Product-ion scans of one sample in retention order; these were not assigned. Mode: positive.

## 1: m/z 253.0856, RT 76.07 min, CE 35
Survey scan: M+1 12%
111.143: 24
123.107: 28
128.960: 101
129.929: 24
150.956: 1000
152.071: 106
155.110: 24
167.135: 66
183.087: 30
185.172: 26
197.169: 45
211.171: 47
213.147: 74
225.168: 102
235.152: 107
236.190: 61
237.130: 37
238.107: 156
239.099: 44
251.169: 63

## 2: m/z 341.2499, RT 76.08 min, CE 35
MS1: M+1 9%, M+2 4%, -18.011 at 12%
247.238: 20
307.369: 37
325.308: 1000

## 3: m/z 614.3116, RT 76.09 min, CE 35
221.279: 72
307.378: 64
357.296: 123
365.976: 77
376.261: 76
463.034: 67
483.526: 92
520.607: 55
522.698: 95
524.479: 96
527.687: 76
542.851: 120
556.726: 70
567.569: 206
568.336: 126
569.620: 104
578.060: 111
579.165: 202
591.823: 170
595.445: 489
596.488: 1000
597.419: 188

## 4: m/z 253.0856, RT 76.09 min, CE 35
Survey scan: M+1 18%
103.031: 23
128.907: 88
150.955: 1000
152.128: 111
166.111: 26
171.052: 22
179.080: 35
184.983: 43
197.028: 35
213.067: 35
218.062: 23
225.136: 88
226.016: 36
235.101: 115
236.093: 49
238.207: 132
238.956: 55

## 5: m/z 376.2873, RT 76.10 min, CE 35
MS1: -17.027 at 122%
201.240: 51
212.977: 90
215.121: 97
230.956: 66
261.932: 78
283.329: 71
286.037: 60
297.285: 58
313.200: 525
319.285: 113
322.293: 96
330.256: 176
335.038: 623
339.900: 68
341.261: 265
347.036: 55
357.363: 341
358.370: 1000
359.221: 433
361.999: 108
367.061: 404
367.907: 243

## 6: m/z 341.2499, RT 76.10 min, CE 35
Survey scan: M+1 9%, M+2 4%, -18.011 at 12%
109.023: 38
121.086: 50
123.050: 26
135.045: 42
147.064: 33
149.087: 25
160.975: 33
175.087: 21
203.204: 21
217.158: 31
231.285: 32
245.253: 22
248.300: 25
296.314: 24
305.214: 28
306.256: 34
313.945: 37
323.305: 995
324.310: 1000

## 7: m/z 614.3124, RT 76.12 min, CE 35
281.197: 88
299.176: 85
355.319: 98
396.388: 120
398.991: 109
415.241: 100
427.711: 133
467.483: 85
501.467: 94
518.299: 146
540.776: 133
545.805: 87
560.386: 121
567.830: 385
568.753: 137
578.130: 188
587.039: 152
594.597: 84
595.464: 989
596.481: 1000
597.480: 268
605.973: 112

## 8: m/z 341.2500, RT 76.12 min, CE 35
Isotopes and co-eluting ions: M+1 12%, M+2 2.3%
109.045: 23
121.012: 42
123.123: 23
135.052: 42
136.127: 20
147.058: 23
149.128: 26
161.029: 29
175.068: 23
202.939: 22
217.177: 38
231.169: 36
247.249: 59
248.215: 34
305.213: 28
313.240: 20
323.302: 1000
324.319: 985

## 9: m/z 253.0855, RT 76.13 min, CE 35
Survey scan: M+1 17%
129.028: 82
151.002: 1000
152.033: 155
153.155: 40
179.030: 35
185.122: 34
197.164: 76
225.148: 147
226.086: 88
235.239: 106
236.197: 97
238.047: 229
239.129: 61
251.184: 49

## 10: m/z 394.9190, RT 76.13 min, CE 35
321.241: 36
335.406: 25
337.098: 21
341.397: 20
348.385: 81
349.284: 52
351.325: 21
367.277: 23
376.413: 122
377.395: 1000
385.954: 55

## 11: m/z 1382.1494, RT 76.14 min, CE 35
972.045: 176
1098.875: 144
1262.921: 459
1364.820: 1000

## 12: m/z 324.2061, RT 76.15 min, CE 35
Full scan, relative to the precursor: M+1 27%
212.075: 35
268.142: 1000

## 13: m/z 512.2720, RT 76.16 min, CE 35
319.199: 142
369.394: 102
379.283: 90
390.724: 134
418.215: 76
422.399: 81
435.374: 159
449.472: 69
452.413: 95
465.322: 87
466.332: 139
472.114: 84
477.283: 204
484.508: 67
485.298: 96
491.780: 120
493.508: 543
494.348: 1000
495.168: 224
496.927: 72
502.982: 205
507.097: 82

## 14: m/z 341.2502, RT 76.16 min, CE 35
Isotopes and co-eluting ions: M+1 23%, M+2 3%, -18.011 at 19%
109.003: 26
121.035: 59
135.077: 68
146.887: 36
149.125: 36
160.988: 37
172.918: 30
203.193: 24
231.080: 35
248.255: 24
305.353: 27
306.306: 25
313.750: 30
323.300: 929
324.321: 1000

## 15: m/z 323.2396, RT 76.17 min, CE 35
94.933: 74
105.081: 155
120.995: 112
128.921: 76
135.119: 203
143.088: 71
146.911: 93
149.078: 152
167.075: 78
168.896: 92
171.077: 105
197.162: 85
209.098: 92
247.281: 338
263.323: 159
265.136: 110
277.248: 134
281.244: 75
287.256: 85
295.272: 128
305.343: 1000
308.232: 116

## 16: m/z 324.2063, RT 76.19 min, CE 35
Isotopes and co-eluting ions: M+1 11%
212.126: 36
268.169: 1000

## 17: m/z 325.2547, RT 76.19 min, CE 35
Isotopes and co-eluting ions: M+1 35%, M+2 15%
95.009: 41
109.124: 57
123.066: 56
135.129: 24
136.928: 25
143.017: 29
157.098: 47
165.040: 43
168.972: 44
171.082: 43
183.145: 37
185.124: 25
197.166: 41
213.157: 35
225.201: 44
237.193: 26
247.233: 166
268.138: 306
269.185: 1000
279.239: 36
283.265: 34
307.184: 582

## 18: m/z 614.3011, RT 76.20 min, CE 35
273.313: 84
287.177: 100
295.244: 121
383.313: 98
407.501: 153
414.162: 87
432.323: 91
445.094: 169
469.552: 110
509.293: 94
533.808: 84
551.425: 89
555.197: 213
556.450: 101
567.619: 279
573.396: 135
578.461: 331
595.483: 529
596.379: 1000
597.441: 344
598.344: 128
611.086: 90

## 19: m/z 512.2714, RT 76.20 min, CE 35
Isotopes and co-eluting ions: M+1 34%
237.151: 82
255.313: 74
259.326: 81
276.328: 150
376.319: 125
408.268: 162
410.284: 81
417.081: 109
422.260: 95
442.254: 128
453.063: 104
458.468: 130
466.148: 109
467.256: 85
469.549: 92
471.232: 84
475.141: 109
494.106: 1000
497.404: 94
498.329: 238
499.781: 135
503.324: 249

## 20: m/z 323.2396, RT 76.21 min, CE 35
106.985: 70
121.113: 128
135.076: 141
148.926: 151
151.121: 86
157.163: 87
167.152: 76
169.099: 135
170.976: 87
175.190: 69
183.113: 134
197.113: 118
209.194: 103
225.139: 89
235.100: 78
239.235: 83
265.209: 91
276.973: 70
287.302: 251
295.197: 85
305.284: 1000
308.274: 134

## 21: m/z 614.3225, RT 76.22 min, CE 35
265.115: 91
313.261: 77
315.134: 113
329.228: 69
335.346: 63
358.215: 90
440.233: 121
464.155: 109
474.295: 124
477.293: 95
483.343: 93
543.426: 122
556.568: 101
558.569: 134
567.978: 195
568.805: 259
570.384: 98
573.061: 149
578.276: 89
595.743: 1000
596.767: 390
597.562: 214

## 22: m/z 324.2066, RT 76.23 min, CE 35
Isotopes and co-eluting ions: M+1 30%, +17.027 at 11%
212.100: 36
268.156: 1000

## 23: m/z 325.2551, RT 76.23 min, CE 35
94.983: 39
109.108: 69
123.099: 35
135.059: 29
137.124: 27
143.083: 30
151.145: 31
155.045: 26
168.998: 49
171.169: 43
183.194: 54
185.146: 36
197.137: 31
211.183: 41
213.167: 39
225.204: 58
247.274: 166
249.229: 25
268.163: 335
269.265: 1000
289.306: 54
307.204: 603

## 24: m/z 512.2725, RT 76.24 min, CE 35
202.789: 132
269.991: 115
294.327: 166
325.736: 85
329.372: 115
352.928: 99
367.249: 113
409.258: 98
423.458: 96
429.940: 113
434.696: 100
455.075: 81
463.530: 245
466.064: 269
468.532: 88
470.969: 323
476.143: 109
477.557: 101
493.770: 1000
494.692: 379
495.503: 485
503.568: 110

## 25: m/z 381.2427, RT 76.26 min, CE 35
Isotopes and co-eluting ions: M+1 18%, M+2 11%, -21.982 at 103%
339.335: 22
363.310: 1000
371.401: 38

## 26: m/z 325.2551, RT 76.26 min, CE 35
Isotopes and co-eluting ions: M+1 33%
95.065: 40
109.016: 60
121.066: 29
123.035: 41
142.991: 41
151.063: 41
154.924: 31
169.024: 43
171.051: 38
183.129: 45
185.123: 31
211.233: 54
212.996: 32
225.196: 41
237.177: 32
247.310: 182
255.280: 32
268.194: 326
269.194: 1000
279.159: 48
289.263: 38
307.301: 523

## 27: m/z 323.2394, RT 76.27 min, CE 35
93.024: 97
105.054: 124
108.969: 74
121.074: 152
129.011: 85
135.141: 219
149.099: 148
163.085: 109
169.079: 97
183.175: 131
197.047: 92
209.203: 130
227.169: 128
239.180: 97
245.266: 248
247.299: 320
263.179: 124
267.206: 153
277.299: 87
287.247: 142
305.246: 1000
308.290: 82

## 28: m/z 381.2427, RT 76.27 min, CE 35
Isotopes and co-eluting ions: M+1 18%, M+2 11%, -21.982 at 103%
134.993: 63
219.108: 78
253.278: 55
259.058: 49
263.321: 51
267.008: 49
285.161: 52
295.221: 121
303.248: 63
311.352: 107
323.395: 60
325.142: 102
335.323: 62
337.374: 61
341.827: 221
344.827: 77
347.033: 99
354.669: 243
359.783: 71
364.824: 1000
366.377: 71
381.245: 99

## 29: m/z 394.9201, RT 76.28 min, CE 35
213.122: 21
301.162: 24
337.271: 24
348.381: 67
349.388: 36
351.290: 22
353.173: 25
376.436: 209
377.294: 1000
385.435: 34

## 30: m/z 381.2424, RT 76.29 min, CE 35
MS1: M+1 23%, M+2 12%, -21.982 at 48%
323.391: 25
335.243: 21
362.830: 370
363.449: 1000
371.445: 46
372.401: 22

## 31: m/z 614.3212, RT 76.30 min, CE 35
293.150: 70
337.138: 88
375.322: 89
384.258: 82
412.073: 106
416.713: 89
423.140: 109
481.550: 145
497.258: 72
509.570: 98
514.478: 112
529.316: 99
553.324: 77
560.421: 74
567.617: 311
578.057: 82
578.732: 142
581.500: 91
588.431: 136
595.572: 613
596.346: 1000
597.103: 307

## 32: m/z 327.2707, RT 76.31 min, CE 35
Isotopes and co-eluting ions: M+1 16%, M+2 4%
129.079: 41
129.948: 20
131.104: 22
155.019: 21
156.007: 31
200.136: 23
214.126: 24
228.102: 36
249.282: 33
250.180: 52
282.215: 39
286.342: 27
287.123: 22
292.157: 31
299.254: 51
300.225: 38
309.246: 165
310.275: 1000
311.327: 28

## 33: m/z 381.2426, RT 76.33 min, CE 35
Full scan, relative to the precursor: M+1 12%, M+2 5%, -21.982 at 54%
335.307: 25
339.842: 36
363.261: 1000
371.667: 33

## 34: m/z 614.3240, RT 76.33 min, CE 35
287.209: 168
307.250: 147
367.299: 105
409.671: 103
415.214: 103
442.220: 159
457.980: 102
483.448: 205
511.819: 176
514.521: 110
521.170: 224
533.562: 103
539.323: 104
553.348: 145
566.712: 135
568.027: 510
571.599: 117
578.485: 178
595.557: 850
596.263: 1000
597.299: 194
605.680: 146

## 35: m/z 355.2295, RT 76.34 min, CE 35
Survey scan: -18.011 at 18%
197.189: 21
225.230: 31
243.213: 27
261.211: 25
266.984: 56
313.740: 211
319.281: 29
327.380: 159
330.996: 37
332.113: 38
337.323: 1000

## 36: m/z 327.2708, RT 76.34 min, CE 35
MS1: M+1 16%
129.086: 30
199.004: 21
213.167: 39
214.147: 37
228.078: 38
250.285: 46
282.230: 47
286.089: 29
286.936: 47
310.333: 1000
311.039: 22

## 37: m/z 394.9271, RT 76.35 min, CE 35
255.121: 34
297.256: 25
301.364: 28
348.312: 44
349.402: 39
353.270: 61
376.240: 131
377.314: 1000

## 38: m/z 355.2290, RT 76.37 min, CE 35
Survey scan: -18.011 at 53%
267.026: 81
313.302: 107
313.946: 158
318.800: 34
327.371: 133
330.931: 25
331.872: 29
337.310: 1000

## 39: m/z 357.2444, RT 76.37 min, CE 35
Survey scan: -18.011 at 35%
245.285: 53
269.007: 24
314.129: 36
315.273: 40
316.113: 40
321.204: 54
325.395: 32
339.325: 1000
340.413: 43

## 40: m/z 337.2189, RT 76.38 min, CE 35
145.022: 47
159.015: 80
173.100: 30
179.060: 37
181.070: 73
183.005: 36
187.062: 26
195.113: 172
221.030: 28
224.956: 46
243.278: 82
255.219: 25
267.044: 39
279.194: 69
291.279: 34
295.222: 77
296.110: 69
301.268: 33
307.276: 22
308.791: 23
318.384: 57
319.311: 1000

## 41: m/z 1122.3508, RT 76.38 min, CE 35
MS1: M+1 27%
430.982: 29
640.714: 29
666.055: 108
724.011: 28
757.959: 125
766.633: 52
767.386: 60
778.127: 124
791.100: 33
819.849: 29
856.474: 44
870.400: 47
878.261: 424
879.357: 64
890.086: 430
891.306: 84
937.482: 33
970.004: 68
990.160: 1000
991.169: 309
1052.146: 37
1105.053: 31

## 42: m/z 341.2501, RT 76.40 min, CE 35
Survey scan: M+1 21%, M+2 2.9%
121.097: 27
135.077: 33
161.081: 20
231.163: 24
247.248: 51
323.244: 1000

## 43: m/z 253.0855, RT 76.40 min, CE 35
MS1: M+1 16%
95.093: 26
104.950: 30
108.918: 53
123.134: 45
129.046: 81
137.156: 37
141.032: 36
151.062: 1000
152.128: 55
167.130: 44
175.021: 49
178.981: 38
195.148: 30
197.090: 113
207.189: 28
211.947: 26
217.199: 74
225.068: 165
235.191: 206
238.160: 123
239.034: 41
241.268: 27

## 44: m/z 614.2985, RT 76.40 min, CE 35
265.804: 114
295.269: 171
335.711: 119
371.366: 116
395.424: 220
400.922: 278
413.375: 129
507.288: 166
508.303: 108
511.274: 157
518.305: 188
535.412: 129
544.792: 142
555.185: 154
567.407: 111
568.727: 227
571.643: 198
585.162: 106
595.486: 712
596.386: 1000
597.416: 542
606.011: 314

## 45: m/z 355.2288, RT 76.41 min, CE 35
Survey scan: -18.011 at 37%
225.234: 31
243.216: 24
261.232: 21
267.167: 31
313.246: 70
314.072: 173
319.232: 23
327.397: 126
331.704: 27
337.201: 1000

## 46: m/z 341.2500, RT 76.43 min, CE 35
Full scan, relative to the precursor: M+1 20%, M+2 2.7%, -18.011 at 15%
109.097: 26
121.071: 30
134.985: 43
146.998: 20
149.154: 25
161.096: 20
217.117: 21
231.172: 22
247.303: 57
305.304: 25
323.254: 1000

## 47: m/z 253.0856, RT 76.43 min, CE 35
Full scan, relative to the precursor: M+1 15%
117.117: 27
128.961: 58
135.125: 25
151.019: 1000
157.086: 22
167.085: 52
169.117: 33
181.970: 22
185.189: 40
197.097: 72
210.104: 23
224.196: 31
225.114: 92
232.143: 21
235.232: 251
238.084: 148
239.082: 41

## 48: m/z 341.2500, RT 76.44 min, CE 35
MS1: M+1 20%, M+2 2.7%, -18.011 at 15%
314.387: 71
325.303: 1000

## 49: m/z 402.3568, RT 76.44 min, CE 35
283.280: 1000
340.504: 35

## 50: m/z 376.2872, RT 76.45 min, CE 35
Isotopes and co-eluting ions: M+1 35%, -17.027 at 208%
123.042: 115
127.057: 70
195.111: 129
234.833: 75
264.934: 59
272.116: 64
291.880: 115
311.723: 71
316.352: 71
319.362: 79
328.781: 86
331.313: 90
335.265: 147
340.362: 249
341.319: 229
345.412: 65
347.869: 130
353.015: 125
359.220: 1000
360.229: 80
367.088: 70
367.849: 104

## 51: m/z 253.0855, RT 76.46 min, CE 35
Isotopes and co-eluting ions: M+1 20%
108.958: 22
129.032: 109
150.992: 1000
152.138: 142
165.124: 42
167.131: 34
169.025: 60
171.130: 24
175.008: 69
177.033: 36
179.189: 38
184.989: 27
197.124: 81
199.206: 23
211.224: 46
217.211: 85
224.144: 39
225.200: 168
232.068: 58
235.120: 318
238.081: 126
241.191: 30

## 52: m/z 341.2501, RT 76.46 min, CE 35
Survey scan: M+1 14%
121.064: 34
135.110: 40
245.067: 20
305.297: 35
323.263: 1000

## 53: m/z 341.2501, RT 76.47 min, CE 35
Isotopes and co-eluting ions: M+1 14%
247.311: 26
307.346: 28
325.325: 1000

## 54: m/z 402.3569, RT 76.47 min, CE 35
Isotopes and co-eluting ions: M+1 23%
120.068: 98
137.992: 74
223.968: 61
253.072: 56
260.322: 96
267.175: 54
268.294: 73
292.266: 156
296.223: 97
296.827: 56
324.663: 51
341.398: 88
343.309: 58
346.310: 56
356.712: 120
364.158: 73
366.414: 265
373.038: 52
383.747: 108
384.467: 1000
385.358: 209
393.257: 82

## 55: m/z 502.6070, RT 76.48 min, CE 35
195.178: 85
248.264: 92
259.249: 82
271.095: 99
302.144: 90
407.220: 85
414.891: 176
421.491: 100
427.393: 145
431.137: 88
455.965: 386
461.896: 80
467.433: 133
470.834: 272
471.915: 178
480.716: 88
484.281: 1000
485.377: 771
487.272: 192
489.981: 123
493.419: 146
494.027: 129

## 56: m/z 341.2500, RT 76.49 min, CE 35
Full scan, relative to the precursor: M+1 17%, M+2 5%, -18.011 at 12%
307.363: 32
325.333: 1000

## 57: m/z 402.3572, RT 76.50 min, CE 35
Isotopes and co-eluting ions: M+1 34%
283.302: 1000
340.517: 33

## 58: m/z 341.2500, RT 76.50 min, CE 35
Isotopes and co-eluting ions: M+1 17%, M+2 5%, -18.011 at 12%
106.987: 20
108.942: 40
120.993: 43
135.013: 55
147.079: 30
149.145: 30
161.162: 43
175.054: 31
203.108: 30
217.130: 21
231.136: 20
247.283: 71
248.227: 23
305.329: 30
306.296: 21
323.248: 1000
324.281: 938

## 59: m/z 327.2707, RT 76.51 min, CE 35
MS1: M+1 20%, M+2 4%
108.883: 23
142.980: 25
214.146: 22
226.988: 26
228.232: 35
249.193: 30
250.255: 50
281.217: 23
282.223: 60
286.122: 27
292.317: 31
300.304: 26
310.271: 1000

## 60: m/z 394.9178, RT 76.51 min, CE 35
319.142: 31
334.388: 29
335.274: 26
336.235: 26
337.307: 59
341.239: 28
348.417: 41
354.063: 26
377.313: 1000
378.312: 23
385.301: 24
386.373: 27

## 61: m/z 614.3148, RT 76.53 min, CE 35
242.981: 102
253.267: 104
278.295: 142
307.215: 326
373.736: 96
395.471: 150
481.554: 181
542.254: 152
548.727: 102
553.019: 181
554.771: 427
556.738: 109
568.027: 259
569.287: 168
579.240: 140
582.928: 181
585.323: 179
590.804: 121
595.643: 641
596.421: 1000
597.532: 320
601.355: 183

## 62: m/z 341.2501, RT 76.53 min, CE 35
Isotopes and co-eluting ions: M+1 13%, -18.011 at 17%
109.058: 32
121.102: 39
135.036: 52
146.995: 28
149.145: 37
161.045: 29
175.071: 23
203.170: 24
217.212: 29
245.161: 25
247.314: 56
248.260: 26
306.318: 21
323.307: 1000
324.311: 877

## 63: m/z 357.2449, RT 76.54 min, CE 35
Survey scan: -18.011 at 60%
212.978: 22
227.108: 24
245.197: 63
263.330: 29
269.227: 20
283.284: 31
316.024: 65
321.383: 41
325.372: 27
338.410: 450
339.312: 1000
340.423: 52

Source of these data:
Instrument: LTQ-FT (Thermo Fisher Scientific)
Sample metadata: blank or medium control
Dataset: LC-MS analysis of parsley
